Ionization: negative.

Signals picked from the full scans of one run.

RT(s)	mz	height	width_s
877	212.824	4.1e0	6
878	137.008	1.5e1	11
878	160.839	7.1e0	4
878	485.290	2.3e1	7
878	421.219	1.9e1	5
878	486.268	1.1e1	5
879	174.863	2.0e1	5
879	118.897	1.2e1	5
879	421.231	2.3e1	7
880	102.933	2.1e1	5
881	326.189	1.2e1	7
881	182.862	9.1e0	7
883	101.931	2.1e1	6
883	465.304	1.2e1	4
883	184.863	7.2e0	4
883	917.406	4.1e0	5
884	815.499	2.8e1	12
884	136.893	2.7e1	7
884	443.293	1.2e1	4
884	274.791	9.1e0	4
885	114.939	2.1e1	5
886	216.859	1.4e1	2
886	161.867	7.1e0	4
886	739.521	4.1e0	5
887	741.477	2.1e1	5
887	113.928	1.9e1	5
887	123.900	1.1e1	7
887	102.930	1.5e1	3
887	137.005	1.2e1	5
887	155.869	8.6e0	11
887	263.164	7.9e0	6
887	118.017	4.1e0	4
889	210.820	9.1e0	4
889	183.855	8.1e0	8
889	102.935	2.4e1	4
889	425.115	9.0e0	5
891	208.825	1.2e1	5
891	743.503	8.5e0	4
892	705.456	1.6e1	7
892	153.871	5.1e0	7
